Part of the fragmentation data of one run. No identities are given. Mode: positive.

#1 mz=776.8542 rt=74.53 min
(97.1005;0.80)
(111.1164;0.80)
(184.0726;1.00)
(216.2318;1.43)
(254.2831;0.99)
(268.2989;2.92)
(272.2938;12.17)
(282.3146;2.31)
(296.3299;6.14)
(300.3249;25.49)
(328.3558;0.81)
(356.3872;4.13)
(758.8474;3.37)
(776.8554;100.00)

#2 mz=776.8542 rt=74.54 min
(272.3400;9.88)
(282.2837;3.54)
(296.3535;4.14)
(300.3273;29.70)
(356.3650;6.26)
(758.3091;3.22)
(759.1025;38.86)
(759.8877;100.00)

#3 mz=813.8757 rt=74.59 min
(477.5211;9.34)
(575.6379;11.02)
(589.6489;12.49)
(603.7563;11.00)
(631.7655;13.00)
(645.8275;11.36)
(659.8356;10.31)
(673.8962;13.82)
(687.8608;15.41)
(715.7582;11.06)
(729.7892;11.71)
(743.9624;11.08)
(757.8721;14.66)
(795.9374;100.00)

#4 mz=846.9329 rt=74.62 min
(296.3303;0.54)
(534.5959;5.12)
(535.5989;1.86)
(562.6269;0.72)
(576.6430;0.64)
(590.6581;9.41)
(591.6619;4.06)
(592.6643;0.64)
(594.6531;0.81)
(828.9252;4.57)
(829.9283;2.73)
(830.9313;0.69)
(846.9337;100.00)

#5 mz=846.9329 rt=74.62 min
(534.6805;23.60)
(590.7476;49.41)
(591.7683;5.55)
(829.0386;100.00)
(830.0656;19.76)

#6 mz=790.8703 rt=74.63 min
(535.6849;3.23)
(552.6580;3.80)
(592.7262;26.27)
(605.5710;46.44)
(755.8915;3.39)
(772.1760;5.12)
(772.9846;32.81)
(773.9646;100.00)

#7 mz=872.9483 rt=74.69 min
(575.6922;7.31)
(599.6934;5.32)
(648.7517;5.23)
(687.6183;5.60)
(746.9734;5.00)
(775.0345;13.21)
(815.0757;11.32)
(817.0469;9.56)
(831.0711;10.85)
(836.9872;8.76)
(838.0329;41.65)
(841.1296;5.53)
(855.0472;100.00)
(856.0359;93.94)

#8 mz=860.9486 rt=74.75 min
(370.3890;4.24)
(842.0460;3.97)
(843.1639;26.71)
(844.0245;100.00)

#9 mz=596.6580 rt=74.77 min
(357.4092;100.00)
(358.3943;71.17)

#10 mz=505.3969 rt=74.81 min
(123.0637;9.15)
(137.1628;10.04)
(263.2039;16.46)
(338.2047;8.71)
(365.2533;8.77)
(393.3750;11.00)
(406.9896;8.93)
(447.3616;10.76)
(463.7980;11.66)
(469.3998;9.85)
(478.4041;17.02)
(487.4590;100.00)
(488.4275;50.09)
(497.2365;24.40)

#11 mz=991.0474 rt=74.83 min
(579.6229;37.11)
(605.6134;27.81)
(663.7433;19.01)
(689.6792;87.35)
(691.7928;43.51)
(703.8109;16.14)
(717.6779;43.60)
(719.6873;12.26)
(926.1501;28.15)
(938.0846;15.26)
(956.1288;11.74)
(973.0765;44.51)
(974.0366;28.74)
(991.0387;100.00)

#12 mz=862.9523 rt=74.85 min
(356.4099;8.26)
(563.5911;4.97)
(591.5649;3.62)
(844.2874;12.41)
(845.1548;37.11)
(845.9517;100.00)

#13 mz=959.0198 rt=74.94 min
(905.9872;13.67)
(923.9886;100.00)
(941.0865;8.48)
(942.0295;28.81)

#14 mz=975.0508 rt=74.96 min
(606.9196;5.84)
(634.7620;7.73)
(649.4979;5.57)
(689.0582;5.46)
(899.1566;10.65)
(915.1982;7.03)
(919.0745;17.82)
(919.9448;12.55)
(922.0472;22.07)
(939.3762;11.51)
(940.0161;51.26)
(956.4572;8.97)
(957.1227;91.77)
(958.0187;100.00)

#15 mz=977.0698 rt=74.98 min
(705.6784;6.14)
(921.9312;14.75)
(941.0432;7.26)
(942.1506;7.89)
(959.0496;100.00)
(959.9901;7.75)

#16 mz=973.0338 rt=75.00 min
(323.3600;9.17)
(549.6152;7.10)
(650.7840;11.27)
(664.8188;38.66)
(704.8481;13.15)
(900.0571;8.79)
(912.9624;12.28)
(914.9809;7.54)
(917.0047;11.72)
(920.0767;13.17)
(937.1418;14.21)
(938.0598;75.49)
(955.1294;100.00)
(956.0918;88.90)

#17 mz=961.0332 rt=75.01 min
(95.0851;19.28)
(97.1007;10.27)
(109.1006;18.64)
(123.1163;15.69)
(175.1111;9.95)
(203.1413;20.15)
(356.3868;12.39)
(439.2327;11.73)
(633.5839;9.38)
(687.6284;8.72)
(881.6320;10.33)
(886.9885;13.90)
(899.9743;17.46)
(961.0319;100.00)

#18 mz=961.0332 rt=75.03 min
(687.8244;3.52)
(908.1179;14.26)
(926.0779;100.00)
(943.4030;13.44)
(944.0941;62.16)

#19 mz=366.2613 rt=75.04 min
(99.1279;21.89)
(197.0609;39.11)
(274.8179;23.32)
(346.2277;25.75)
(366.2619;100.00)

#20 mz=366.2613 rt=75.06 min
(267.2610;7.32)
(281.3186;10.64)
(306.2537;8.79)
(307.2879;12.32)
(308.9985;100.00)
(309.6969;8.20)
(311.1784;33.10)
(322.3932;19.44)
(324.3392;10.54)
(335.2719;6.84)
(339.3636;18.16)
(340.1684;19.50)
(348.3907;70.95)
(349.3604;44.44)

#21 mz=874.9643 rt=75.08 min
(342.3434;3.44)
(562.7134;6.95)
(575.5793;10.53)
(577.6724;4.51)
(578.6718;4.82)
(590.6638;5.74)
(591.8247;4.03)
(601.6405;5.77)
(603.5374;4.31)
(618.8100;5.10)
(839.9672;6.35)
(856.1744;5.09)
(857.1418;54.31)
(858.0240;100.00)

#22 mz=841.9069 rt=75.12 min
(547.6786;11.15)
(561.5747;10.89)
(589.6697;12.77)
(603.7247;11.82)
(631.6858;11.38)
(645.7670;11.57)
(673.8244;13.67)
(715.9805;13.04)
(729.9387;9.26)
(743.8697;8.89)
(757.8517;12.88)
(771.9960;10.73)
(785.7816;9.57)
(823.9505;100.00)

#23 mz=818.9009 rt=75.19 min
(580.6686;3.52)
(772.9698;3.26)
(800.9657;19.60)
(801.9311;100.00)

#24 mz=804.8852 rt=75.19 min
(272.2942;3.19)
(282.3148;3.88)
(296.3304;9.50)
(300.3251;41.38)
(301.3284;4.78)
(328.3563;2.37)
(356.3877;1.45)
(786.8768;4.21)
(787.8793;1.70)
(804.8870;100.00)

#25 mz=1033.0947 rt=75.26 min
(731.7949;28.30)
(733.7804;33.35)
(942.2303;15.02)
(950.1971;33.00)
(962.2233;14.75)
(964.1412;17.03)
(968.1351;45.96)
(970.2151;28.97)
(980.0787;56.15)
(984.1171;22.04)
(998.0082;44.06)
(999.9042;22.17)
(1015.1284;100.00)
(1016.0486;25.67)

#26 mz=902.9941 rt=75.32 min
(370.3742;3.96)
(603.5302;18.21)
(883.8605;4.13)
(885.1550;33.67)
(885.9807;100.00)

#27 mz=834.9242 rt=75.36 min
(111.1165;5.32)
(150.1983;4.65)
(184.0728;100.00)
(185.0766;11.34)
(249.2798;5.00)
(286.3078;8.77)
(296.3326;6.39)
(338.3794;5.82)
(342.3695;9.16)
(356.3891;9.59)
(535.5613;8.11)
(662.7157;18.10)
(669.9797;4.76)
(744.8235;5.37)

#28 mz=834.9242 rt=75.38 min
(184.1918;13.07)
(328.3388;7.35)
(356.3000;13.83)
(474.3425;9.72)
(535.5515;11.81)
(563.6866;29.51)
(604.7972;6.91)
(636.6182;8.34)
(638.7812;8.74)
(680.7742;87.94)
(704.8561;6.40)
(744.8544;8.63)
(817.0489;69.56)
(817.9556;100.00)

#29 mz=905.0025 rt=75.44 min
(356.4177;4.10)
(577.6345;5.03)
(603.6665;6.79)
(604.7325;3.30)
(605.6964;14.79)
(886.3450;6.43)
(887.8958;100.00)

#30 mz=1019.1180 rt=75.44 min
(123.1158;100.00)
(147.1610;56.53)
(155.8604;62.83)
(171.0626;65.26)
(275.0797;58.14)
(299.3374;58.76)
(370.7712;54.90)
(492.4368;63.18)
(510.1989;60.66)
(724.4310;62.05)
(749.4741;60.04)
(827.4694;68.11)
(858.0817;60.93)
(1001.0662;71.97)

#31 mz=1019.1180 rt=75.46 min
(605.6786;5.00)
(717.8147;5.92)
(719.8793;6.07)
(745.8876;7.93)
(964.0003;5.25)
(983.0716;7.08)
(984.2271;8.03)
(1001.2110;100.00)
(1002.1988;4.88)

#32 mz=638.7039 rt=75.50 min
(358.4401;100.00)
(619.8369;6.46)
(620.8248;15.73)
(621.7203;4.70)

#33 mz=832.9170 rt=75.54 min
(184.0726;69.24)
(272.2939;6.10)
(296.3302;3.99)
(300.3249;19.79)
(328.3559;6.95)
(356.3871;11.88)
(814.9102;7.85)
(832.9177;100.00)

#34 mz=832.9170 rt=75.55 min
(183.9939;17.37)
(296.3538;3.25)
(300.3158;17.70)
(352.4109;5.64)
(787.0051;5.16)
(798.0710;3.49)
(813.9186;3.46)
(814.9879;50.71)
(815.9120;100.00)

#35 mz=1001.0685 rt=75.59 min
(927.2066;10.22)
(948.0864;10.74)
(965.4123;9.22)
(966.1425;100.00)
(983.1784;22.31)
(984.1469;26.00)

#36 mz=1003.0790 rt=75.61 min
(891.0641;3.41)
(929.2777;10.72)
(947.1367;4.78)
(948.2394;3.91)
(950.1087;13.81)
(967.4619;10.47)
(968.1660;100.00)
(968.9147;5.10)
(985.3407;26.83)
(986.1830;68.90)

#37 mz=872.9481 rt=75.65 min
(184.1764;3.44)
(575.7094;5.80)
(599.5206;5.51)
(687.6942;13.50)
(815.0134;4.52)
(836.9846;5.78)
(838.0867;21.43)
(855.0791;50.61)
(856.0078;100.00)

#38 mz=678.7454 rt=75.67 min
(272.2944;100.00)
(300.3276;93.58)
(310.3819;14.16)
(340.4015;7.33)
(356.4251;13.87)
(548.7644;5.98)
(590.7070;3.99)
(660.8148;8.52)
(661.6627;10.87)

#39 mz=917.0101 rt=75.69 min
(819.0581;3.34)
(882.1106;8.59)
(898.3687;5.20)
(899.2025;26.25)
(900.0900;100.00)

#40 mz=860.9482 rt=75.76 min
(97.1003;4.58)
(111.1162;4.10)
(124.9988;3.92)
(184.0729;100.00)
(185.0764;5.43)
(282.3140;5.47)
(300.3251;30.27)
(328.3556;3.85)
(338.3760;5.64)
(354.3688;3.77)
(356.3876;30.25)
(383.4695;3.15)
(570.0776;3.22)
(860.9575;46.19)

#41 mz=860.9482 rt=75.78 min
(356.4127;6.92)
(843.1413;12.77)
(843.9973;100.00)

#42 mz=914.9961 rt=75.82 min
(578.7107;7.09)
(774.7774;3.01)
(816.8686;10.27)
(831.0270;3.70)
(879.0009;5.10)
(880.0446;13.05)
(896.9256;39.14)
(897.9606;100.00)
(915.0020;73.83)

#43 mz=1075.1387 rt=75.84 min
(662.8391;22.02)
(984.2475;15.31)
(987.1658;14.28)
(992.1975;16.73)
(997.8885;28.26)
(1004.2478;22.07)
(1010.2277;78.39)
(1012.2567;25.62)
(1022.2952;50.71)
(1027.8643;59.59)
(1039.1940;29.50)
(1040.2893;38.77)
(1057.1561;100.00)
(1058.2100;40.68)

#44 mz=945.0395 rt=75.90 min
(926.4199;10.35)
(927.8525;100.00)

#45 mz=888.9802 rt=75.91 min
(184.0727;9.78)
(221.2728;1.84)
(278.1951;2.02)
(285.3454;2.02)
(300.3246;7.46)
(338.3766;4.28)
(356.3799;2.34)
(468.9517;2.07)
(576.6395;2.67)
(650.8770;2.51)
(687.2588;1.93)
(870.9547;3.25)
(872.0015;2.22)
(888.9888;100.00)

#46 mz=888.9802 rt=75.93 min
(300.3540;4.07)
(589.6526;5.29)
(853.6954;4.13)
(871.0156;25.38)
(871.9452;100.00)

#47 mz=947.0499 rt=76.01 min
(928.8136;18.98)
(929.9874;100.00)

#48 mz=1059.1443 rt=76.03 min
(704.9648;3.51)
(787.7536;3.05)
(834.8030;3.19)
(962.1863;3.25)
(980.2615;3.56)
(983.3701;6.84)
(996.0462;3.23)
(1003.1285;6.23)
(1006.2245;17.48)
(1013.3290;3.66)
(1023.2365;4.38)
(1024.1715;70.80)
(1041.0822;56.74)
(1042.2482;100.00)

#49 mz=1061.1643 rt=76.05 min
(1006.0254;3.82)
(1025.2781;10.77)
(1026.2684;7.74)
(1043.2566;100.00)
(1044.3931;4.18)

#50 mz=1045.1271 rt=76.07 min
(971.2534;3.75)
(982.2627;4.20)
(992.3390;16.65)
(1009.3641;4.87)
(1010.2449;100.00)
(1027.6503;33.59)
(1028.2881;70.90)

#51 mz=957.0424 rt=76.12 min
(732.9323;3.89)
(774.9833;3.73)
(816.9538;5.40)
(830.9140;5.32)
(859.0563;17.40)
(873.0594;9.69)
(899.1385;5.93)
(901.0653;7.93)
(915.0909;6.53)
(921.3364;6.78)
(922.1431;36.28)
(938.1462;5.80)
(939.1982;56.54)
(940.1096;100.00)

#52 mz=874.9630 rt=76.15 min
(356.4291;6.50)
(575.6614;8.49)
(577.7272;4.78)
(590.8697;3.87)
(601.6122;6.73)
(603.5046;4.19)
(689.8310;6.10)
(829.0935;3.83)
(857.1169;37.24)
(858.0724;100.00)

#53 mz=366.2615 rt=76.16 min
(206.1007;4.39)
(212.2390;4.08)
(254.2237;4.48)
(255.1198;5.70)
(281.9058;4.55)
(306.3596;8.23)
(307.1765;7.89)
(308.9279;100.00)
(311.2645;11.65)
(321.3521;11.18)
(325.2419;9.61)
(339.9665;54.64)
(348.3278;41.92)
(349.3581;18.44)

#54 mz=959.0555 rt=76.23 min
(603.7429;4.18)
(659.7510;5.83)
(687.7975;3.27)
(861.0627;3.13)
(924.1287;15.45)
(941.0234;50.88)
(942.0557;100.00)

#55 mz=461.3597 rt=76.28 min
(85.0899;33.20)
(99.0859;36.43)
(113.0532;5.45)
(141.0964;71.97)
(149.0582;8.15)
(155.1228;57.96)
(167.0879;3.16)
(289.0784;100.00)
(302.0920;5.13)
(303.2007;65.67)
(307.2237;34.30)
(321.2431;28.32)
(443.3850;10.20)

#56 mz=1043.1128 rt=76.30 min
(969.2940;7.78)
(990.1560;10.22)
(1008.0948;100.00)
(1025.1765;14.90)
(1026.2769;28.93)

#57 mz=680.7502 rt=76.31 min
(356.3875;46.44)
(357.3904;100.00)
(358.3935;50.00)
(680.7562;6.67)

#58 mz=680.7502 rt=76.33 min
(358.4166;100.00)

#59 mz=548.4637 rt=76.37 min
(264.3280;20.01)
(299.2905;10.26)
(313.3432;9.18)
(324.2427;9.79)
(411.3809;9.71)
(450.4972;8.54)
(463.3853;13.37)
(475.4522;15.71)
(490.3744;79.87)
(491.5164;8.55)
(513.1671;9.38)
(530.5101;100.00)
(531.4194;83.98)
(540.5234;10.83)

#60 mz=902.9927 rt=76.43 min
(590.7114;7.79)
(591.6926;3.61)
(603.5838;19.36)
(885.2119;28.08)
(886.0147;100.00)

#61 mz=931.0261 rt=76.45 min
(324.3618;4.52)
(352.3930;8.81)
(590.6579;3.18)
(604.6740;4.06)
(618.6891;48.00)
(619.6923;18.30)
(622.6838;4.63)
(646.7208;22.36)
(647.7238;8.73)
(650.7158;2.11)
(674.7511;3.29)
(913.0176;20.83)
(914.0204;14.21)
(931.0280;100.00)

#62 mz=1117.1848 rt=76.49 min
(1006.1860;9.49)
(1032.2836;10.26)
(1034.3997;15.25)
(1046.3608;15.46)
(1048.2148;12.33)
(1052.2974;31.08)
(1054.3259;29.43)
(1061.2738;22.05)
(1064.4272;42.35)
(1076.1492;9.34)
(1082.3645;30.23)
(1099.2944;100.00)
(1100.2845;34.14)
(1100.9744;8.76)

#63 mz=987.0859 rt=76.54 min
(300.3096;3.08)
(314.3413;3.61)
(622.8463;3.24)
(687.8184;10.14)
(902.9408;10.22)
(927.2593;4.75)
(929.0677;3.41)
(945.1422;3.08)
(952.3945;3.14)
(968.4537;8.09)
(969.2344;48.04)
(970.1636;100.00)

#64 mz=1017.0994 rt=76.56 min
(999.2721;6.09)
(1000.2233;100.00)
(1017.0888;13.72)

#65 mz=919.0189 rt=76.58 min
(562.7762;6.12)
(590.6463;7.54)
(591.6695;5.30)
(617.7247;5.68)
(619.7225;9.62)
(646.9061;5.90)
(680.8199;9.35)
(828.9457;5.58)
(832.8319;5.69)
(858.9245;8.80)
(874.1081;6.49)
(884.0306;7.04)
(900.9247;51.08)
(901.9833;100.00)

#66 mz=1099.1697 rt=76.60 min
(759.0492;9.07)
(1021.3354;9.64)
(1039.2152;9.69)
(1039.9930;11.63)
(1041.2322;8.32)
(1043.2183;9.12)
(1046.4175;12.76)
(1063.2778;16.02)
(1064.2467;73.48)
(1065.3208;9.14)
(1067.2635;9.34)
(1080.3473;8.78)
(1081.2938;88.68)
(1082.2581;100.00)

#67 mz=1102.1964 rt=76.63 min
(1067.2618;13.32)
(1068.2529;6.90)
(1085.2303;100.00)
(1086.2343;5.36)

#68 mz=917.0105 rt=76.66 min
(882.0596;4.75)
(898.9205;28.10)
(899.9950;100.00)
(917.0237;27.59)

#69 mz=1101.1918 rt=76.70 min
(649.6703;3.37)
(799.8359;3.61)
(802.0187;3.37)
(1022.1201;4.14)
(1025.4106;5.63)
(1026.3774;5.10)
(1043.2220;5.01)
(1046.3137;3.62)
(1048.2256;27.37)
(1064.5442;3.92)
(1065.2905;7.64)
(1066.2855;62.35)
(1083.2458;39.14)
(1084.2804;100.00)

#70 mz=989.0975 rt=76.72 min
(354.3090;4.36)
(356.3987;21.84)
(498.3303;3.09)
(633.2348;6.11)
(659.6298;4.15)
(689.6230;4.14)
(732.7063;3.12)
(799.0952;3.65)
(860.0117;3.58)
(953.8648;8.94)
(970.7968;13.27)
(971.4410;34.08)
(972.1189;100.00)

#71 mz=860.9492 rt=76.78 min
(184.0728;3.14)
(282.3146;2.72)
(296.3301;5.92)
(300.3250;26.76)
(301.3280;0.86)
(328.3564;1.90)
(338.3769;1.90)
(352.3927;3.29)
(356.3875;14.72)
(842.9390;4.36)
(860.9478;100.00)

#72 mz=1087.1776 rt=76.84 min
(1013.2705;4.98)
(1034.3124;23.89)
(1051.5648;13.57)
(1052.2574;96.68)
(1069.2473;11.87)
(1070.2524;100.00)

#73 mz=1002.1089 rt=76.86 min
(615.6148;18.57)
(669.6202;12.04)
(690.0408;12.63)
(811.3627;11.83)
(857.2937;10.08)
(874.1402;10.58)
(940.8648;11.65)
(947.2583;12.54)
(950.1077;16.87)
(968.2193;20.04)
(973.2787;11.32)
(985.3157;100.00)
(986.1641;51.56)
(994.0853;10.11)

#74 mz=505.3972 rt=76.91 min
(139.1854;8.65)
(151.1937;13.77)
(227.2157;9.20)
(291.3130;7.63)
(295.3112;9.33)
(377.4206;9.19)
(445.2826;25.85)
(447.3058;20.75)
(460.4932;8.36)
(461.3577;9.54)
(463.5605;9.50)
(487.4561;100.00)
(488.4692;26.64)
(497.4270;30.81)

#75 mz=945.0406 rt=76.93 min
(926.4873;5.01)
(927.3506;23.88)
(928.1286;100.00)

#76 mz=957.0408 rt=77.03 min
(921.1624;5.77)
(922.1729;24.13)
(938.4418;3.54)
(939.1664;31.62)
(940.0335;100.00)

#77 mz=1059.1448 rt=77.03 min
(123.1157;61.94)
(192.0018;46.58)
(201.1262;100.00)
(308.8321;43.28)
(332.6612;42.78)
(494.0998;59.64)
(547.2527;40.98)
(650.3161;67.78)
(673.5327;50.58)
(703.1227;45.31)
(979.3554;44.51)

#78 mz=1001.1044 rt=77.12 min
(197.1736;4.82)
(636.8926;4.16)
(748.1375;3.05)
(763.0302;4.32)
(871.2006;3.23)
(903.1729;4.26)
(957.6282;4.53)
(963.1090;4.25)
(965.3563;9.61)
(966.1498;12.29)
(969.1932;3.16)
(983.1467;48.88)
(984.1105;100.00)
(985.1505;3.13)

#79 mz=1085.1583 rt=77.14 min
(1011.2825;7.78)
(1032.3438;15.14)
(1049.6168;15.53)
(1050.2458;100.00)
(1067.2628;24.55)
(1068.3085;57.42)

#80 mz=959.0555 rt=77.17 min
(352.3926;0.53)
(632.7054;0.59)
(646.7202;10.22)
(647.7228;3.74)
(650.7153;0.90)
(941.0464;4.34)
(942.0504;3.12)
(959.0570;100.00)

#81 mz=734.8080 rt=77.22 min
(124.9995;3.23)
(184.0727;85.16)
(310.3462;6.81)
(328.3561;100.00)
(338.3762;10.27)
(356.3874;82.91)
(366.4069;3.50)
(734.8109;12.43)

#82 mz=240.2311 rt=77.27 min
(136.1685;31.54)
(141.1153;29.32)
(164.1987;16.23)
(169.1729;54.27)
(180.2258;86.03)
(181.1151;100.00)
(182.0616;70.60)
(183.2336;33.21)
(194.1874;99.40)
(196.1328;9.88)
(207.2501;29.65)
(212.2498;13.76)
(222.2441;49.17)
(223.1502;59.01)

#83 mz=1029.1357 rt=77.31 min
(370.3670;5.92)
(994.1866;3.24)
(1009.3273;4.24)
(1010.4876;8.73)
(1011.3293;47.31)
(1012.2510;100.00)

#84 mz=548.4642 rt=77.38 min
(179.1634;11.56)
(296.2976;10.19)
(313.1772;18.42)
(327.2520;11.71)
(409.2500;11.60)
(437.0892;8.88)
(442.5070;10.14)
(475.3563;11.87)
(488.3452;10.64)
(490.3766;81.41)
(491.2021;16.57)
(516.5629;16.63)
(530.5357;100.00)
(531.4149;77.48)

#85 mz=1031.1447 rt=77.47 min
(296.1643;3.17)
(356.3691;4.78)
(1012.3828;4.68)
(1014.0182;100.00)

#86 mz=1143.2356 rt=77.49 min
(442.3559;7.09)
(620.8360;7.18)
(676.5876;9.25)
(819.1026;7.72)
(891.8294;28.42)
(1067.4865;20.54)
(1078.1869;8.33)
(1079.2690;7.37)
(1090.4133;17.55)
(1107.3218;16.48)
(1108.4484;22.86)
(1125.2743;100.00)
(1126.1826;49.15)
(1128.1772;10.84)

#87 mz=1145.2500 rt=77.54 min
(317.1945;3.09)
(892.8099;4.80)
(893.5909;4.32)
(983.0667;2.96)
(1063.9709;3.34)
(1089.1265;6.08)
(1090.1088;15.54)
(1096.1921;5.05)
(1110.4700;5.18)
(1127.2739;60.69)
(1128.3302;8.11)
(1129.3108;5.04)
(1143.1829;3.90)
(1145.2386;100.00)

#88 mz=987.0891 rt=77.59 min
(631.6152;6.79)
(659.7104;5.94)
(687.7933;7.82)
(689.6934;4.23)
(969.1841;47.78)
(970.0479;100.00)

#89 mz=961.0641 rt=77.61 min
(605.6326;9.76)
(633.7637;8.47)
(648.9446;4.54)
(661.7798;6.36)
(689.3459;4.29)
(703.8580;18.64)
(704.8087;42.75)
(915.2973;5.15)
(925.9727;12.29)
(926.9029;7.06)
(942.2426;12.02)
(943.1672;26.45)
(944.0422;100.00)
(945.0381;11.31)

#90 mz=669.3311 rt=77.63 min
(277.3011;9.23)
(295.2727;51.90)
(311.3699;3.74)
(339.9809;18.20)
(552.6520;31.81)
(650.7696;8.67)
(652.1332;100.00)

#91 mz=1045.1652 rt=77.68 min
(226.2323;5.20)
(328.2925;6.05)
(356.3841;11.78)
(372.3489;10.96)
(492.7348;7.81)
(536.5092;6.72)
(670.5051;6.49)
(721.9659;6.47)
(789.0150;9.09)
(791.3848;5.64)
(806.5134;7.31)
(897.1363;9.48)
(1027.3857;68.77)
(1028.2448;100.00)

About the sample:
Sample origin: Homo sapiens
MS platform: LTQ Orbitrap Velos
Extract: MPLEx chloroform phase (lipids)
Time: 36 h
Treatment: mock infection
Method: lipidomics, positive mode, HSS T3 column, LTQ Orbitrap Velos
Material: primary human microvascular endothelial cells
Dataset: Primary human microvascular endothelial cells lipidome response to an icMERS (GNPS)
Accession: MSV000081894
